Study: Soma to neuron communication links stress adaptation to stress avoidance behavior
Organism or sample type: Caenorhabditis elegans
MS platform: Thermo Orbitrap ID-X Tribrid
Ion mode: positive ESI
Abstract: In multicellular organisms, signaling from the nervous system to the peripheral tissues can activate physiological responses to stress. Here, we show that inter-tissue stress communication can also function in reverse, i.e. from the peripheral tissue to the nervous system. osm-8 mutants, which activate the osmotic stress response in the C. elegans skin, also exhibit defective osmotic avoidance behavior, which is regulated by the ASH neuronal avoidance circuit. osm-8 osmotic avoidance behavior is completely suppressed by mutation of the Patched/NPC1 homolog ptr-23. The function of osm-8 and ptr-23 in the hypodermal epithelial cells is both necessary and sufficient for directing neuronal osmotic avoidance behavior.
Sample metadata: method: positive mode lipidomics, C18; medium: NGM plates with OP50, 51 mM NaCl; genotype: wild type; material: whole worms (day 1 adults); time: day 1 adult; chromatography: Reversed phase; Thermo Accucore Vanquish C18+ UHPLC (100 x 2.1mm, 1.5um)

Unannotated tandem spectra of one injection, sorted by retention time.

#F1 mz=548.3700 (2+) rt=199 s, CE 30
119.0858 | 19
184.0731 | 100
189.2834 | 3
304.3694 | 3
347.5315 | 3
548.3748 | 6
730.9061 | 3
789.1569 | 3

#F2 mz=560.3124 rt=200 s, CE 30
104.1068 | 100
198.8001 | 27
314.8874 | 32

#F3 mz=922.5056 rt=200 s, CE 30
184.0424 | 2
184.0521 | 4
184.0731 | 100
185.0771 | 4
264.3244 | 2
331.2801 | 2
355.9258 | 2
585.8310 | 2

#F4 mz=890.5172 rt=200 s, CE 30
104.1065 | 1
124.9993 | 2
184.0731 | 100
185.0760 | 2
707.4467 | 1
890.5201 | 1

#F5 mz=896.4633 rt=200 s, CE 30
184.0732 | 100
185.0774 | 10
201.0941 | 3
219.7985 | 3
225.1117 | 14
713.4370 | 30
837.4343 | 6

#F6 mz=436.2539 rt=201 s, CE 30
61.0214 | 60
66.0236 | 63
91.0512 | 63
99.0437 | 100
121.8728 | 74

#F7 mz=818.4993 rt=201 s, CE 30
86.0965 | 4
104.1071 | 2
124.9994 | 1
129.0958 | 1
144.8465 | 1
152.8271 | 1
184.0732 | 100
185.0768 | 4
419.3160 | 1
485.5659 | 1
551.8214 | 1
582.9266 | 1

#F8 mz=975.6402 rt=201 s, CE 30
104.1066 | 35
184.0737 | 100
522.3546 | 62
615.6860 | 26
751.5392 | 24

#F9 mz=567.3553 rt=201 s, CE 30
73.2988 | 80
104.1070 | 100

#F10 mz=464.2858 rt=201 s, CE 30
88.1128 | 100
99.0435 | 73
123.0806 | 72
160.9558 | 58
308.7106 | 65

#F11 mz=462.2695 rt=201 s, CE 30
53.9181 | 54
71.9047 | 66
88.1122 | 100
95.0395 | 72
274.0935 | 60

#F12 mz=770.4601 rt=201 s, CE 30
86.0959 | 5
94.9809 | 2
184.0731 | 100
310.8841 | 3
492.1633 | 3
504.3455 | 3
587.3723 | 3
770.4623 | 9

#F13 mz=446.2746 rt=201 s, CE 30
52.8168 | 35
60.3000 | 35
68.4504 | 36
75.4228 | 41
80.1877 | 36
88.1119 | 100
111.0446 | 34
184.0737 | 74
215.6019 | 35

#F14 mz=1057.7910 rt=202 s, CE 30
115.2661 | 26
123.4057 | 37
184.0737 | 100
206.5519 | 34
529.3992 | 95

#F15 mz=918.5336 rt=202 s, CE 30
125.0001 | 1
141.9285 | 1
184.0732 | 100
185.0774 | 3
186.8492 | 1
620.4044 | 2
639.9101 | 1

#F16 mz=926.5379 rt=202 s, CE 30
174.5647 | 2
184.0733 | 100
185.0760 | 4
336.5985 | 2

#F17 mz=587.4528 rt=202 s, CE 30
102.0913 | 86
123.1169 | 100
134.9377 | 54
199.0553 | 74

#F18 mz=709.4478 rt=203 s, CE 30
79.9966 | 2
86.0964 | 2
184.0524 | 4
184.0733 | 100
185.0770 | 8
552.3713 | 2

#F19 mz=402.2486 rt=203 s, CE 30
76.0431 | 69
88.1122 | 91
97.1004 | 66
99.0806 | 64
102.1279 | 100
163.1345 | 66
184.0722 | 70
214.8182 | 62

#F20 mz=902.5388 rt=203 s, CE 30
104.1064 | 1
125.0001 | 2
184.0732 | 100
185.0770 | 3
620.3912 | 1
784.4825 | 1
902.5391 | 2

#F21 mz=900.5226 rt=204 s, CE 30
124.9996 | 2
184.0732 | 100
185.0765 | 2
572.9860 | 1
717.4592 | 2
900.5235 | 2

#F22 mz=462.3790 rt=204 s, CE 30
88.1122 | 98
97.0645 | 71
184.0743 | 68
223.0629 | 77
275.2823 | 67
281.0502 | 70
299.0650 | 100

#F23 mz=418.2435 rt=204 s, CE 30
70.0840 | 46
88.1121 | 100
109.1005 | 57
113.0591 | 73
340.2924 | 74

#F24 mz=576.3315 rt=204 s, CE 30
119.0853 | 100
133.0643 | 14
263.1281 | 9
397.2036 | 5
447.3658 | 2
543.4588 | 3
544.8156 | 3

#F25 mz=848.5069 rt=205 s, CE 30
124.9998 | 1
184.0732 | 100
185.0771 | 3
262.9582 | 1
277.2269 | 1
848.5111 | 4

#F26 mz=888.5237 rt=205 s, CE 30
104.1070 | 2
125.0000 | 2
184.0732 | 100
185.0769 | 5
705.4421 | 1
888.5119 | 2

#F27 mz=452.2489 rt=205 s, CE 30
60.0806 | 36
63.8846 | 33
85.0283 | 79
89.0595 | 100
95.0859 | 41
133.0866 | 63
134.9942 | 36
184.0736 | 82
239.1492 | 64
355.4191 | 30

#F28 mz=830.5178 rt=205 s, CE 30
104.1068 | 2
184.0731 | 100
185.0766 | 2
202.2226 | 1

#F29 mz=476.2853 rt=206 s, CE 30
59.0603 | 100
88.1121 | 97
123.0809 | 71
159.1345 | 62

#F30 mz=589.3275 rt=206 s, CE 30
72.2915 | 75
77.3347 | 80
188.2214 | 76
216.2990 | 80
434.5818 | 100

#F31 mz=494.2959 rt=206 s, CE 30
58.0652 | 100
88.1119 | 42
99.0437 | 40
152.9265 | 37
172.0580 | 36
195.9397 | 38
198.8764 | 32
210.7707 | 42
284.6846 | 50
311.9729 | 32
339.2894 | 55

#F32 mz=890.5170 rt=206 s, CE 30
104.1066 | 1
124.9995 | 2
184.0732 | 100
185.0765 | 2
890.5231 | 1

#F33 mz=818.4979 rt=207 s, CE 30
86.0965 | 4
118.0572 | 1
125.0000 | 2
184.0732 | 100
185.0772 | 5
186.0787 | 1
818.4937 | 1

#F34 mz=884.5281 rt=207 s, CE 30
94.0542 | 1
125.0005 | 2
184.0732 | 100
185.0770 | 3
756.3571 | 1
884.5327 | 2

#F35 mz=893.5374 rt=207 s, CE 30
124.9999 | 2
184.0732 | 100
185.0769 | 6
186.0777 | 2
711.4481 | 3
835.4390 | 2

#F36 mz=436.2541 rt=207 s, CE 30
75.0712 | 79
99.0438 | 76
101.0608 | 100
123.0798 | 83
134.8598 | 83
134.8722 | 85
198.1484 | 75
211.1610 | 75

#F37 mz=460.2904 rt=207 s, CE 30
58.0033 | 35
68.0099 | 31
88.1124 | 44
95.0854 | 29
119.0859 | 100
135.0808 | 34
160.0206 | 37

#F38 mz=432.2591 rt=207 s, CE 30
88.1120 | 100
119.0854 | 84
148.9101 | 31
293.0921 | 28

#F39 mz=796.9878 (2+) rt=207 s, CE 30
166.1593 | 6
184.0731 | 100
184.1697 | 6
185.0765 | 8
191.6425 | 4
202.1075 | 15
216.1225 | 23
285.1799 | 5
298.2013 | 6
360.1643 | 5
385.2711 | 9
485.2849 | 5
548.3404 | 9
548.8392 | 5
589.8779 | 6
629.3314 | 7
646.8962 | 8
689.9277 | 9
690.4362 | 6
727.5987 | 5
768.4587 | 5
796.9867 | 78
833.9135 | 5
1126.6277 | 7
1295.7692 | 9
1296.7517 | 5
1409.8110 | 8
1410.8226 | 7

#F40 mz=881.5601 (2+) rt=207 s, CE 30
166.1588 | 7
184.0732 | 100
184.1695 | 14
185.0766 | 6
194.6681 | 4
202.1069 | 5
385.2677 | 6
467.3362 | 5
479.9539 | 5
511.4833 | 5
730.9732 | 11
881.5619 | 76
1578.9402 | 7
1579.9894 | 7
